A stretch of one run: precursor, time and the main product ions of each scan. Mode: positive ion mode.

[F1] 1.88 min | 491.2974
483.5438, 41 | 482.2016, 67 | 474.2311, 578 | 473.2575, 999 | 456.2986, 147 | 455.4110, 73 | 447.2865, 74 | 445.2026, 82 | 433.3049, 126 | 432.3176, 40 | 431.1910, 278 | 417.2531, 50 | 403.2470, 108 | 393.1506, 60 | 391.1701, 86 | 389.2966, 62 | 387.2386, 67 | 377.2377, 63 | 375.2258, 35 | 371.2684, 43 | 363.2944, 40 | 361.1712, 117 | 359.1828, 51 | 349.1236, 33 | 335.2069, 48 | 323.2392, 36 | 321.2089, 57 | 319.3047, 35 | 318.2188, 66 | 305.2348, 45 | 303.1724, 46 | 291.2542, 37 | 279.2024, 38 | 277.1183, 69 | 245.1566, 39 | 223.1279, 33

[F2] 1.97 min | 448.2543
431.2304, 999 | 430.4521, 214 | 429.3984, 55 | 413.1985, 293 | 397.1612, 47 | 395.2373, 37 | 388.2144, 38 | 385.2557, 42 | 381.2263, 58 | 371.1401, 136 | 357.2009, 40 | 318.1631, 258 | 301.2101, 45 | 204.1725, 84 | 187.0965, 94 | 183.1395, 43 | 181.1676, 37 | 170.9636, 45 | 169.1059, 201 | 165.1855, 36 | 157.0600, 123 | 143.1180, 35 | 141.0655, 74 | 139.0750, 36 | 137.0621, 62 | 131.1002, 42 | 125.0506, 72 | 123.0760, 99 | 115.0337, 123 | 113.0177, 101 | 111.0339, 97 | 109.0384, 90 | 101.1152, 72 | 99.0599, 137 | 97.0452, 75 | 95.0912, 45

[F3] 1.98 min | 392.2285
375.1552, 999 | 374.2457, 419 | 364.4083, 38 | 357.1968, 275 | 356.3090, 82 | 348.3358, 31 | 347.2951, 35 | 341.2394, 88 | 334.2676, 55 | 332.2498, 116 | 329.2177, 94 | 317.1712, 38 | 315.2077, 33 | 280.2853, 65 | 262.1353, 62 | 223.1081, 36 | 204.0930, 31 | 171.1857, 77 | 169.1689, 102 | 163.0152, 31 | 157.0934, 206 | 153.0717, 59 | 150.0002, 35 | 148.9959, 60 | 141.1171, 43 | 139.0974, 37 | 131.0699, 41 | 127.0198, 61 | 125.0753, 90 | 123.1103, 59 | 115.1446, 111 | 113.0837, 113 | 111.1216, 68 | 109.1036, 53 | 100.9687, 61 | 99.0896, 196

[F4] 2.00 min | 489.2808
480.7737, 985 | 477.9176, 55 | 474.3473, 52 | 472.2781, 746 | 471.1692, 999 | 454.2527, 162 | 453.2598, 106 | 445.1519, 172 | 443.2557, 56 | 431.3262, 107 | 428.9559, 175 | 426.1906, 51 | 412.3118, 108 | 403.2831, 49 | 401.2249, 137 | 391.2432, 101 | 389.3008, 70 | 385.2883, 45 | 377.3713, 51 | 375.1915, 78 | 371.1498, 62 | 359.1790, 141 | 357.1878, 82 | 343.2744, 74 | 323.3174, 45 | 319.1236, 53 | 303.2195, 54 | 297.2189, 97 | 283.1839, 84 | 269.2125, 55 | 257.2036, 54 | 255.1449, 61 | 211.1568, 77 | 197.1247, 56 | 195.0873, 48 | 123.1282, 82

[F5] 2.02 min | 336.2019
319.2572, 504 | 318.2518, 999 | 317.1584, 35 | 308.2354, 42 | 301.1479, 150 | 300.2159, 58 | 294.1461, 89 | 292.2134, 43 | 291.2233, 36 | 290.3636, 82 | 285.1392, 40 | 278.3024, 69 | 277.2351, 50 | 276.1427, 135 | 274.3036, 50 | 262.1503, 45 | 259.8590, 49 | 222.2791, 45 | 205.1523, 32 | 204.2563, 63 | 192.2089, 34 | 173.0437, 48 | 159.1638, 45 | 157.1773, 67 | 155.1615, 47 | 141.1369, 50 | 139.1841, 56 | 131.1457, 112 | 123.1492, 129 | 115.1168, 141 | 113.0945, 61 | 99.0618, 91 | 95.0314, 32

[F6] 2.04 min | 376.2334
359.1859, 999 | 358.4099, 165 | 341.1735, 338 | 340.2901, 50 | 331.2972, 33 | 325.2380, 34 | 316.2630, 64 | 301.0699, 66 | 299.2169, 56 | 215.1857, 36 | 171.0331, 32 | 169.0559, 66 | 157.0755, 441 | 141.0517, 48 | 127.1100, 32 | 125.1553, 32 | 123.0701, 59 | 115.1010, 57 | 113.0519, 88 | 111.0938, 51 | 109.1107, 39 | 101.1358, 37 | 99.0457, 324 | 97.0805, 92

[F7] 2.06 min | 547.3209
538.9641, 954 | 535.8893, 87 | 531.0102, 84 | 530.3518, 883 | 529.5425, 999 | 528.8062, 583 | 515.6220, 143 | 512.3361, 330 | 511.3600, 206 | 503.4185, 231 | 489.3388, 346 | 487.3939, 420 | 485.2955, 117 | 473.3054, 104 | 472.3649, 122 | 471.3347, 188 | 470.2697, 91 | 459.3142, 268 | 457.0753, 104 | 453.2374, 97 | 449.1896, 208 | 445.2444, 125 | 417.3048, 844 | 415.1459, 174 | 374.1543, 131 | 361.3617, 103 | 359.3052, 155 | 357.2452, 118 | 345.2877, 86 | 343.1870, 140 | 341.2331, 100 | 325.0515, 96 | 303.0015, 143 | 269.1958, 127 | 241.2339, 106 | 123.1465, 115

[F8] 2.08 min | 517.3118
508.6949, 143 | 500.2456, 999 | 499.3041, 788 | 498.5814, 267 | 485.1054, 127 | 482.3011, 262 | 481.5819, 124 | 473.3339, 193 | 459.2722, 364 | 457.3567, 311 | 443.4003, 166 | 441.3281, 142 | 435.1839, 117 | 429.2553, 115 | 419.1892, 129 | 401.2606, 95 | 399.1557, 81 | 387.2870, 351 | 385.3268, 162 | 384.4047, 92 | 343.3668, 96 | 329.2442, 104 | 327.1344, 138 | 325.2202, 144 | 313.2054, 232 | 311.0854, 123 | 299.3464, 111 | 295.2170, 120 | 285.1866, 95 | 271.1875, 136 | 254.9916, 213 | 245.2119, 87 | 239.1318, 88 | 211.1957, 122 | 197.0587, 129 | 182.9726, 85

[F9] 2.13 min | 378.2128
369.7407, 109 | 361.1722, 999 | 360.2443, 681 | 343.2639, 318 | 336.2757, 55 | 333.3893, 49 | 325.1876, 57 | 317.9730, 181 | 315.1840, 55 | 301.1282, 90 | 290.2769, 104 | 279.9321, 119 | 251.0981, 68 | 248.2149, 252 | 231.2648, 98 | 222.2011, 63 | 213.2003, 61 | 204.1564, 56 | 203.0782, 54 | 171.1447, 86 | 169.1280, 58 | 159.1396, 130 | 157.0938, 488 | 155.0174, 111 | 141.0298, 181 | 131.0830, 56 | 129.1374, 56 | 127.1272, 85 | 125.1554, 57 | 123.1490, 201 | 121.1148, 67 | 115.0187, 417 | 111.1217, 258 | 109.1026, 73 | 101.0924, 221 | 99.0482, 607

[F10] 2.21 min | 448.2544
448.2490, 148 | 439.5185, 49 | 431.2655, 999 | 430.4239, 210 | 413.2421, 142 | 385.3602, 37 | 371.2079, 46 | 318.1680, 122 | 204.1822, 40 | 169.0732, 108 | 157.0564, 57 | 123.0894, 62 | 115.1327, 61 | 113.0449, 55 | 111.1107, 44 | 109.1262, 43 | 99.0395, 66 | 97.0941, 48

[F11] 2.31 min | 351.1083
333.2057, 999 | 323.1490, 108 | 317.2487, 37 | 315.1790, 187 | 308.7701, 36 | 307.2279, 213 | 305.3575, 224 | 293.1921, 261 | 291.2370, 249 | 289.3105, 133 | 275.1851, 34 | 261.3151, 30 | 255.2885, 82 | 253.1025, 32 | 251.1797, 61 | 249.1984, 33 | 247.1955, 39 | 237.1275, 159 | 235.2650, 69 | 223.2167, 120 | 221.1606, 37 | 209.2564, 54 | 207.2388, 93 | 193.1754, 53 | 192.1998, 58 | 179.1927, 46 | 175.1562, 53 | 173.1968, 69 | 163.1969, 48 | 161.1444, 33 | 139.1581, 30 | 131.0861, 37 | 123.1007, 169

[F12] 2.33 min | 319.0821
302.1357, 890 | 301.1786, 999 | 291.2189, 72 | 287.0008, 45 | 284.0846, 33 | 283.3301, 82 | 277.1827, 43 | 275.1924, 92 | 273.1665, 88 | 261.1909, 44 | 259.2842, 55 | 255.2977, 54 | 243.0867, 38 | 241.2097, 47 | 223.0454, 48 | 209.2220, 31 | 195.2107, 71 | 193.1772, 39 | 187.1815, 35 | 169.0802, 39 | 166.1783, 43 | 158.1830, 43 | 157.0906, 133 | 151.1891, 55 | 127.1505, 48 | 121.1561, 36 | 109.1123, 49 | 99.1120, 38

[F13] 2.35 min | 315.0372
300.2035, 93 | 298.1860, 129 | 297.2021, 769 | 287.1735, 494 | 283.0483, 999 | 269.1663, 129 | 255.1707, 157 | 219.1156, 90

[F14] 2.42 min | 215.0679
197.1087, 37 | 165.0246, 114 | 137.0334, 35 | 119.0391, 999 | 101.0397, 213 | 97.0063, 92 | 83.0700, 194 | 71.0992, 63

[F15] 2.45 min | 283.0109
265.1702, 409 | 241.1024, 58 | 239.1538, 168 | 237.2630, 47 | 229.1756, 37 | 224.9850, 49 | 223.2030, 35 | 221.2214, 126 | 195.1342, 238 | 177.1150, 999 | 133.0909, 952 | 89.0776, 583

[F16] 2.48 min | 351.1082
344.6595, 593 | 257.9153, 676 | 187.0082, 649 | 184.7891, 714 | 183.9950, 877 | 171.1197, 714 | 167.2051, 623 | 153.8812, 638 | 123.0803, 999 | 109.0756, 551 | 106.9791, 659

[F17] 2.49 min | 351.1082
334.2494, 109 | 333.3085, 999 | 319.1511, 210 | 315.2398, 121 | 309.0787, 44 | 305.1948, 94 | 292.9419, 104 | 291.2922, 165 | 279.2468, 41 | 273.2491, 38 | 262.9769, 63 | 259.0670, 62 | 251.1865, 49 | 237.1289, 143 | 227.2477, 34 | 223.1162, 53 | 221.1599, 42 | 218.2792, 30 | 207.2405, 62 | 195.1647, 30 | 173.1621, 33 | 171.0328, 32 | 169.1935, 84 | 163.1223, 60 | 149.1833, 33 | 136.0802, 46 | 123.1320, 73 | 109.0144, 37

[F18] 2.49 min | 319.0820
302.1902, 999 | 301.2265, 935 | 287.2433, 71 | 284.2591, 100 | 277.2131, 143 | 275.2629, 55 | 273.0841, 81 | 272.2218, 60 | 261.1844, 146 | 259.1895, 129 | 255.2776, 52 | 241.2383, 87 | 231.1039, 40 | 229.8423, 32 | 223.2266, 50 | 221.2471, 72 | 213.2405, 37 | 209.2221, 60 | 207.2578, 31 | 205.1981, 102 | 203.0256, 93 | 192.2315, 39 | 191.2179, 135 | 187.2327, 57 | 178.2225, 38 | 158.1733, 53 | 157.1244, 118 | 155.9948, 32 | 128.0775, 35 | 99.1354, 101 | 97.1356, 93

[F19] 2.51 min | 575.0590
315.0371, 999 | 283.0111, 899 | 255.1200, 78 | 253.1385, 32 | 181.0834, 56 | 123.0417, 48

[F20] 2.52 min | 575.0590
557.3730, 47 | 315.0682, 999 | 283.0209, 940

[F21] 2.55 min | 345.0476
345.0479, 999 | 313.0219, 121 | 267.0609, 17 | 262.9817, 79 | 249.0502, 56 | 227.0684, 38 | 219.0397, 52 | 189.0289, 11 | 180.9787, 11 | 148.9976, 51 | 127.0156, 29 | 118.9870, 12 | 104.9923, 121

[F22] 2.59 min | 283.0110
265.1710, 427 | 225.1693, 65 | 223.1332, 67 | 209.1488, 156 | 201.2297, 43 | 195.2249, 238 | 193.1756, 44 | 177.1179, 999 | 169.1721, 65 | 133.1206, 824 | 89.0982, 419

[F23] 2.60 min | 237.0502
219.8912, 40 | 219.1489, 999 | 209.2634, 37 | 205.0077, 322 | 201.2570, 59 | 191.1994, 96 | 179.2084, 200 | 177.1763, 165 | 149.1434, 38 | 125.1258, 44 | 123.1384, 112 | 119.1413, 55

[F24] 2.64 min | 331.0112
331.0114, 999 | 298.9846, 21 | 281.0695, 17 | 273.1071, 23 | 271.0920, 36 | 262.9831, 15 | 253.1217, 22 | 249.1063, 22 | 237.0522, 12 | 235.2443, 10 | 235.1104, 45 | 217.0809, 15 | 203.1074, 18 | 186.0573, 10 | 181.0640, 16 | 173.0188, 23 | 151.0520, 29 | 132.9867, 17 | 124.0145, 9 | 104.9925, 76 | 98.9844, 12 | 94.1113, 9

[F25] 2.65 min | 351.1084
334.0110, 45 | 333.1749, 456 | 319.1412, 602 | 315.3648, 36 | 309.2499, 42 | 307.2383, 106 | 305.2656, 49 | 293.2148, 189 | 291.1262, 614 | 279.2321, 48 | 277.1993, 105 | 275.2105, 63 | 269.0801, 999 | 265.3202, 51 | 263.2240, 187 | 253.1517, 34 | 251.1988, 253 | 249.2314, 157 | 237.2098, 333 | 235.1291, 88 | 233.0207, 53 | 231.1077, 38 | 223.1441, 78 | 221.1375, 85 | 219.0552, 55 | 209.1403, 69 | 205.2112, 43 | 195.2213, 60 | 193.1634, 179 | 191.1418, 71 | 187.2079, 34 | 181.1615, 54 | 179.0717, 66 | 177.1900, 64 | 137.0943, 76 | 122.9875, 103

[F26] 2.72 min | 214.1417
197.1710, 394 | 196.1400, 518 | 186.1173, 205 | 185.0630, 148 | 171.2053, 999 | 170.1561, 69 | 158.1252, 101 | 154.1221, 79 | 152.1146, 57 | 126.0955, 102 | 121.0246, 38 | 63.0754, 50

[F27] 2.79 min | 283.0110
266.1934, 91 | 265.1652, 999 | 264.3079, 45 | 255.1301, 74 | 251.1398, 106 | 247.2645, 115 | 241.0846, 58 | 239.2260, 129 | 237.2224, 185 | 225.1217, 257 | 224.2063, 35 | 223.1251, 279 | 222.2444, 45 | 221.2273, 113 | 211.1608, 55 | 209.0895, 432 | 205.2447, 48 | 201.0958, 46 | 195.0384, 352 | 193.1924, 42 | 183.0721, 44 | 179.2335, 64 | 177.1098, 469 | 169.1037, 79 | 165.0779, 41 | 163.1254, 44 | 155.1945, 34 | 153.1818, 56 | 139.0708, 66 | 137.1533, 55 | 135.0758, 57 | 133.0736, 379 | 123.0482, 250 | 111.0492, 41 | 105.0167, 36 | 89.1060, 259

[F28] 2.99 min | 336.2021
319.8904, 63 | 319.1528, 616 | 318.2128, 999 | 308.3168, 38 | 304.1836, 79 | 300.2019, 121 | 292.1006, 53 | 290.2681, 90 | 280.3083, 36 | 279.2131, 42 | 278.3465, 47 | 277.1040, 208 | 276.2337, 102 | 273.2097, 41 | 248.2604, 73 | 247.1599, 33 | 222.1978, 73 | 209.1767, 55 | 206.2519, 42 | 195.1711, 33 | 181.1792, 46 | 178.1020, 38 | 173.1930, 46 | 171.1685, 60 | 166.1714, 36 | 157.1277, 37 | 155.1794, 38 | 141.1102, 62 | 137.1382, 61 | 131.0733, 82 | 123.1387, 134 | 115.1051, 156 | 113.1050, 78 | 111.0778, 103 | 101.1216, 144 | 99.1199, 75

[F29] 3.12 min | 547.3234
538.7003, 61 | 530.2643, 981 | 529.3648, 999 | 528.6669, 321 | 515.3298, 225 | 512.2647, 197 | 511.3130, 145 | 503.2156, 106 | 502.4739, 54 | 501.3189, 104 | 496.6739, 64 | 489.2249, 175 | 487.2969, 188 | 485.3727, 61 | 473.3327, 86 | 471.3346, 56 | 459.0873, 217 | 449.0284, 103 | 418.3122, 54 | 417.2145, 618 | 415.2806, 77 | 401.1917, 64 | 361.3080, 62 | 359.2444, 68 | 357.2451, 239 | 343.2383, 142 | 341.2598, 66 | 325.2738, 58 | 285.0525, 74 | 283.0899, 57 | 269.1636, 86 | 267.1179, 57 | 255.1049, 59 | 235.1946, 60 | 211.1232, 61 | 123.1093, 86

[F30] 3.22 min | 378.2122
361.1595, 999 | 360.1292, 858 | 346.3029, 89 | 343.1533, 345 | 342.3958, 92 | 334.2661, 61 | 327.1638, 132 | 320.1790, 54 | 318.2791, 122 | 315.2284, 71 | 304.2354, 60 | 301.1417, 65 | 290.1946, 94 | 287.3176, 55 | 276.2128, 53 | 262.7992, 59 | 248.1591, 282 | 231.1002, 79 | 227.1931, 62 | 213.2134, 54 | 203.1165, 70 | 181.1820, 54 | 171.1299, 57 | 157.0495, 423 | 155.1219, 128 | 141.1137, 166 | 137.0790, 120 | 123.1191, 236 | 115.1068, 331 | 112.9877, 268 | 111.0990, 193 | 109.0762, 47 | 101.0741, 176 | 99.1318, 478 | 95.1038, 176 | 85.1167, 63

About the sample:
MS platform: LTQ Velos ETD
Run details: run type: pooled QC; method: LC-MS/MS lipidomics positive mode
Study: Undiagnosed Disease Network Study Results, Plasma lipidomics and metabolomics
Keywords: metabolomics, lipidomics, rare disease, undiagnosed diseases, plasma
